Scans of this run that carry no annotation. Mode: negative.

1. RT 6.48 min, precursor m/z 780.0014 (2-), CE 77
top [>70%]: 246.9813 352.9449 | high [30-70%]: 270.9424 328.9844 434.9482 598.9545 680.9579 | mid [10-30%]: 204.9708 247.9844 286.9743 329.9879 368.9762 376.9061 410.9870 411.9893 458.9097 516.9515 762.9604

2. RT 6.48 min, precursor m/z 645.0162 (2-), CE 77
top [>70%]: 141.0171 | high [30-70%]: 246.9813 270.9426 328.9850 352.9456 410.9869 | mid [10-30%]: 200.0544 434.9491 516.9519 598.9572 | low [<10%]: 194.0905 305.7578 574.9915 614.0061 679.9725 680.9573 788.0894 822.3828

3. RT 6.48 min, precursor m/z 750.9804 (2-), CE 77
top [>70%]: 376.9062 458.9095 | high [30-70%]: 540.9127 622.9155 704.9185 786.9222 | mid [10-30%]: 200.0540 259.0912 294.9035 400.8662 868.9275 | low [<10%]: 188.9394 246.9810 459.9127 482.8700 705.9202 728.8815 787.9250

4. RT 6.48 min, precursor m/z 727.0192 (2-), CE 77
top [>70%]: 246.9816 328.9847 410.9866 | high [30-70%]: 352.9445 | mid [10-30%]: 200.0544 270.9428 411.9908 434.9498 492.9908 506.8315 516.9545 598.9569 680.9601 | low [<10%]: 223.0192 245.1624 574.9958 656.9994 1141.0090

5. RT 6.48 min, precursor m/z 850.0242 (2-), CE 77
top [>70%]: 246.9812 328.9843 | high [30-70%]: 188.9395 400.8679 410.9864 | mid [10-30%]: 223.0210 276.0073 352.9453 440.0142 506.8343 522.8618 574.9933 588.8390 604.8653 656.9958 811.2849 1036.6616 1265.8868

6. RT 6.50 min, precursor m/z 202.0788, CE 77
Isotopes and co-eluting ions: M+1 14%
top [>70%]: 61.9884 | mid [10-30%]: 118.0510 | low [<10%]: 59.0139 72.0091 101.9809 121.0885 159.0024

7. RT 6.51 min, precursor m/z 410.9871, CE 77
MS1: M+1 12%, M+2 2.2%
top [>70%]: 141.0170 246.9813 | high [30-70%]: 59.0139 | low [<10%]: 164.9781 182.9889 328.9843

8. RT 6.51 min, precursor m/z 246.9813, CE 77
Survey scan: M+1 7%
top [>70%]: 59.0139 | high [30-70%]: 141.0171 | low [<10%]: 164.9784

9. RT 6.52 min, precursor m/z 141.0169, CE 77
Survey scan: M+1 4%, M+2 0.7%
top [>70%]: 59.0139

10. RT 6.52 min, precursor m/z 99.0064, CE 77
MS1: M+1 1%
top [>70%]: 59.0139

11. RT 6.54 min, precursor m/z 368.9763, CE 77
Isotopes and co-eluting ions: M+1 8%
top [>70%]: 59.0139 204.9707 | mid [10-30%]: 141.0170 | low [<10%]: 99.0064 188.9397 246.9810 286.9741

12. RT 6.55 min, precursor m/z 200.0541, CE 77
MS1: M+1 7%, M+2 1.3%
top [>70%]: 118.0510 | mid [10-30%]: 72.0091 74.0248 | low [<10%]: 59.0139

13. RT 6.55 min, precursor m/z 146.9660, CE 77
top [>70%]: 61.9883 | low [<10%]: 45.9934

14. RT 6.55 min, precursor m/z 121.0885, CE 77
top [>70%]: 121.0885 | low [<10%]: 40.0192 61.9883 76.0395 87.1053 93.0981

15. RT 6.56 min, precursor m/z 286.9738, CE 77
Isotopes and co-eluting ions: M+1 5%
top [>70%]: 59.0139 | high [30-70%]: 204.9708 | mid [10-30%]: 99.0064 | low [<10%]: 79.9575 80.9654 122.9679 141.0170 166.0182 167.0215 188.9401 246.9815

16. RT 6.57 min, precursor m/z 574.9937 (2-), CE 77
top [>70%]: 246.9812 | high [30-70%]: 141.0170 328.9842 | low [<10%]: 164.9779 246.8980 410.9870

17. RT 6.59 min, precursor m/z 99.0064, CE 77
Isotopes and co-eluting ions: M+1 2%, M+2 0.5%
top [>70%]: 59.0138 | low [<10%]: 99.0064

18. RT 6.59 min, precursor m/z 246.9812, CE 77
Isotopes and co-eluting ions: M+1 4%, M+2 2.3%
top [>70%]: 59.0139 | high [30-70%]: 141.0170

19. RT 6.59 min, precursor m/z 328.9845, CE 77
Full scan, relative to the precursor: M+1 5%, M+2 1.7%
top [>70%]: 59.0139 141.0170 | high [30-70%]: 246.9814 | low [<10%]: 164.9780 182.9888

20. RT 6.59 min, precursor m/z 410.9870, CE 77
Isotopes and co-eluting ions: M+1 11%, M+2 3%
top [>70%]: 59.0139 141.0170 246.9813 | low [<10%]: 164.9784 182.9888 328.9850

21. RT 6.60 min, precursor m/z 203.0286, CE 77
top [>70%]: 61.9883 | mid [10-30%]: 118.0510 | low [<10%]: 45.9934 59.0138 72.0091 159.0027

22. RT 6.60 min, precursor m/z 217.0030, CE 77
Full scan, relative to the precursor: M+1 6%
top [>70%]: 59.0139 | mid [10-30%]: 174.9926 217.0030 | low [<10%]: 90.9714 132.9822

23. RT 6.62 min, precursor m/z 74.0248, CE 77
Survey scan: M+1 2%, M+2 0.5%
top [>70%]: 74.0247

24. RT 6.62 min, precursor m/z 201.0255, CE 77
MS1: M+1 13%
top [>70%]: 59.0138 | mid [10-30%]: 201.0255 | low [<10%]: 118.0514 119.0546 157.0358 159.0150

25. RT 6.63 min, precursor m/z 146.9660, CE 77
top [>70%]: 61.9884 | low [<10%]: 45.9935

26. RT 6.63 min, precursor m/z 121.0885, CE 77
top [>70%]: 121.0886 | low [<10%]: 76.0397 86.9760

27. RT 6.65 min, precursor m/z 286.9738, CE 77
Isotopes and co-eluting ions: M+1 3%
top [>70%]: 59.0138 | high [30-70%]: 204.9707 | mid [10-30%]: 99.0063 | low [<10%]: 59.9854 141.0171 188.9398 204.9136 232.9244

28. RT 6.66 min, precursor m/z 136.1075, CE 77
top [>70%]: 136.1075 | low [<10%]: 50.9597 53.9364 66.0098 76.9701 94.9808 108.0455 109.9421

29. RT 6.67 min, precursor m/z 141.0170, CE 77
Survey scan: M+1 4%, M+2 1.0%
top [>70%]: 59.0139

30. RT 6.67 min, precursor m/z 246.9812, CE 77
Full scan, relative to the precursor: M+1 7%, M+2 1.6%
top [>70%]: 59.0138 | high [30-70%]: 141.0169 | low [<10%]: 164.9786

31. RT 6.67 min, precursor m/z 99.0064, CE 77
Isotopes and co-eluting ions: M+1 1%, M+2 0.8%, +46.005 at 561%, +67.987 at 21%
top [>70%]: 59.0138 | low [<10%]: 99.0061

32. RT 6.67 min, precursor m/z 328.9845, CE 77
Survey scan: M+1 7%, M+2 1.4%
top [>70%]: 59.0138 141.0170 | high [30-70%]: 246.9812 | low [<10%]: 164.9781

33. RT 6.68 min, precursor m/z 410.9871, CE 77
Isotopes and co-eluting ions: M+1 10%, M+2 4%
top [>70%]: 141.0169 246.9812 | high [30-70%]: 59.0138 | low [<10%]: 164.9775

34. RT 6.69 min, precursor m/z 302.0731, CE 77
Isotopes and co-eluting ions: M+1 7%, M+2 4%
top [>70%]: 61.9884 | low [<10%]: 59.0139 59.4216 67.7470 68.4093 75.5716 100.2532 113.5286 134.2980 149.2546 155.9684 199.6238

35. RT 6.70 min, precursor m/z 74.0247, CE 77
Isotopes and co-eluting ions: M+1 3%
top [>70%]: 74.0248 | low [<10%]: 74.0603

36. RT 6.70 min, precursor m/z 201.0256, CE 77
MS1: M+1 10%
top [>70%]: 59.0138 | low [<10%]: 118.0514 119.0544 157.0357 159.0149 201.0252

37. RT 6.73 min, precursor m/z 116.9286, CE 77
top [>70%]: 73.0570 | high [30-70%]: 116.9286 | mid [10-30%]: 99.9258 | low [<10%]: 59.0138 72.0091 73.0295 74.0247

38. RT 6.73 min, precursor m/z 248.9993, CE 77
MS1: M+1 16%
top [>70%]: 61.9883 166.9961 | mid [10-30%]: 86.9700 | low [<10%]: 59.0139

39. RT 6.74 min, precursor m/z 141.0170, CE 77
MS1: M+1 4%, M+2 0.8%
top [>70%]: 59.0138

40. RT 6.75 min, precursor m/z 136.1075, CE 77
top [>70%]: 136.1075 | mid [10-30%]: 108.0455 | low [<10%]: 56.9039 66.0098 71.9591 94.9807 109.9420

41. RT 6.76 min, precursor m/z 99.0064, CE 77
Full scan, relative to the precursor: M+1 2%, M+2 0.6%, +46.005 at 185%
top [>70%]: 59.0139 | low [<10%]: 55.0191

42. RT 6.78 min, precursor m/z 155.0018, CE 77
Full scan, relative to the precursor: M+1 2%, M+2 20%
top [>70%]: 59.0139 | mid [10-30%]: 76.9702 | low [<10%]: 111.0816

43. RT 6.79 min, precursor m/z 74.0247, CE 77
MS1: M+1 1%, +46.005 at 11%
top [>70%]: 74.0248 | low [<10%]: 40.9749

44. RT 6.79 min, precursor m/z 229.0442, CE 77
top [>70%]: 61.9884 | mid [10-30%]: 145.0619 | low [<10%]: 127.0514

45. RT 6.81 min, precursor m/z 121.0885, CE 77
top [>70%]: 121.0886 | low [<10%]: 54.9523 57.0007 74.9248

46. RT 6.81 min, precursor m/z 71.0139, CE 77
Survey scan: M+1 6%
top [>70%]: 71.0139 | low [<10%]: 41.0034

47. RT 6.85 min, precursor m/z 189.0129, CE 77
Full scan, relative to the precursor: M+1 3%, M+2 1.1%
top [>70%]: 61.9884 | mid [10-30%]: 104.0354 | low [<10%]: 45.9935

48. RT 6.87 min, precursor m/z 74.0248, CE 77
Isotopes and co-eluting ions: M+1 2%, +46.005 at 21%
top [>70%]: 74.0248 | low [<10%]: 68.0987

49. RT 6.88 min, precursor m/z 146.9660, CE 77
top [>70%]: 61.9883 | low [<10%]: 43.0019 45.9935 129.0582 130.0422

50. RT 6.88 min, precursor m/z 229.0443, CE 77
top [>70%]: 61.9883 | mid [10-30%]: 145.0619 | low [<10%]: 104.0352 127.0513

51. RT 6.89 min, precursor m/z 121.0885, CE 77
top [>70%]: 121.0886 | low [<10%]: 43.0195 71.9493 93.0346 93.9825

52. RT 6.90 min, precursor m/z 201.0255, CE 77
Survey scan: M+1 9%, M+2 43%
top [>70%]: 59.0139 | mid [10-30%]: 201.0254 | low [<10%]: 157.0357 159.0152

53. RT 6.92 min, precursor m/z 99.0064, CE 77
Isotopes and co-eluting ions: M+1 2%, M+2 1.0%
top [>70%]: 59.0138 | low [<10%]: 71.0140 99.0092

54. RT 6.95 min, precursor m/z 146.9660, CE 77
top [>70%]: 61.9883 | low [<10%]: 45.9935

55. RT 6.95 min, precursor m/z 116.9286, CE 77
top [>70%]: 73.0295 | low [<10%]: 99.0088 99.9258 116.9287

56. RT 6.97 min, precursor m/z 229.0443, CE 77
top [>70%]: 61.9883 | mid [10-30%]: 145.0618 | low [<10%]: 69.0878 127.0514

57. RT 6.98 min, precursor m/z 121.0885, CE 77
top [>70%]: 121.0886 | low [<10%]: 40.0192 40.9725 65.9406 76.0396

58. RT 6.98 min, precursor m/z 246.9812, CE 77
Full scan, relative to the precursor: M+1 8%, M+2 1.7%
top [>70%]: 59.0139 | high [30-70%]: 141.0170 | low [<10%]: 61.9883

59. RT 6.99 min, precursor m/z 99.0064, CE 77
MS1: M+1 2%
top [>70%]: 59.0139 | low [<10%]: 55.0191 71.0138 99.0089

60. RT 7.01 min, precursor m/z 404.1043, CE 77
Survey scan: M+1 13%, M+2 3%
top [>70%]: 61.9884

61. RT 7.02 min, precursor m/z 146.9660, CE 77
top [>70%]: 61.9884 | low [<10%]: 45.9935 129.0194

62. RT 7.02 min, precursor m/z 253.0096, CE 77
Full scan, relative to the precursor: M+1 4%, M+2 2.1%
top [>70%]: 78.9590 | high [30-70%]: 171.0064 | low [<10%]: 57.9758 96.9697

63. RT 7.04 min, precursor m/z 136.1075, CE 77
top [>70%]: 136.1076 | high [30-70%]: 78.9591 | mid [10-30%]: 108.0456 | low [<10%]: 46.0015 66.0099 93.0347 94.9806 109.9423

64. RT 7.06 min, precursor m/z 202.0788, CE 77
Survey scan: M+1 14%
top [>70%]: 59.0138 | high [30-70%]: 78.9590 | mid [10-30%]: 61.9883 | low [<10%]: 61.9866 194.2426

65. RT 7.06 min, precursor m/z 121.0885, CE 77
top [>70%]: 121.0886 | low [<10%]: 44.4021 47.5542 50.8330 58.9960 62.8388

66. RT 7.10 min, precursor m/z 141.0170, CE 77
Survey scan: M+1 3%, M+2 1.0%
top [>70%]: 59.0139

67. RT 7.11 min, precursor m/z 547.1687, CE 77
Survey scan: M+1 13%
top [>70%]: 367.1049 | mid [10-30%]: 187.0419 | low [<10%]: 179.0560 205.0524 368.1085

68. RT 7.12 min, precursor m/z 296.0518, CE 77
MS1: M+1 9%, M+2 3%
top [>70%]: 78.9591 214.0487 | high [30-70%]: 140.0119 | mid [10-30%]: 152.9960

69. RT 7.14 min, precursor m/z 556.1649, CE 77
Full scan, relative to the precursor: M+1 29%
top [>70%]: 78.9591 | high [30-70%]: 214.0486 | mid [10-30%]: 140.0119 | low [<10%]: 101.0339 103.1089 152.9963 158.9257 272.9563 288.8123 288.9533 408.0103 415.3780 477.3867

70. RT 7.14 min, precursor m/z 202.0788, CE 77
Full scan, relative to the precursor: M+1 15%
top [>70%]: 59.0139 | high [30-70%]: 78.9592 99.9260 | mid [10-30%]: 93.1236 100.9262 107.9209 115.9208 116.9211 174.9465

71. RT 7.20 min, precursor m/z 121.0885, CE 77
top [>70%]: 121.0886 | low [<10%]: 50.0553 61.0205 72.9617

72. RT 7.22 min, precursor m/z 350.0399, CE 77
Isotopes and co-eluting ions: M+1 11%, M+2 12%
top [>70%]: 181.9891 304.0533 | high [30-70%]: 128.0356 160.0074 167.0434 350.0404 | mid [10-30%]: 150.0173 154.0129 199.0160 211.8972 247.0316 316.0543 316.8612

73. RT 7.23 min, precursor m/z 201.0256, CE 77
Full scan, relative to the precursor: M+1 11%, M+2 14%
top [>70%]: 59.0138 | mid [10-30%]: 201.0254 | low [<10%]: 157.0359

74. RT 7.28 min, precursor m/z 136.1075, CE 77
top [>70%]: 118.0139 | high [30-70%]: 136.1076 | mid [10-30%]: 45.0257 73.0206 74.0239 78.9591 | low [<10%]: 43.0100 73.9965 74.9998 91.0312 92.0345 108.0457 109.9421 119.0170

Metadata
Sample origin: Mus musculus
MS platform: Thermo orbitrap exploris 240
Study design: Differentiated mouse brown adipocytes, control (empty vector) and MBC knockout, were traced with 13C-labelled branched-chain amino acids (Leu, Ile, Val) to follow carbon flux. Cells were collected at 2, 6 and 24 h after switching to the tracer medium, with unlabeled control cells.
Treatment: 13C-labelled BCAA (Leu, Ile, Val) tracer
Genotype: MBC knockout
Material: differentiated brown adipocytes
Time: 6 h
This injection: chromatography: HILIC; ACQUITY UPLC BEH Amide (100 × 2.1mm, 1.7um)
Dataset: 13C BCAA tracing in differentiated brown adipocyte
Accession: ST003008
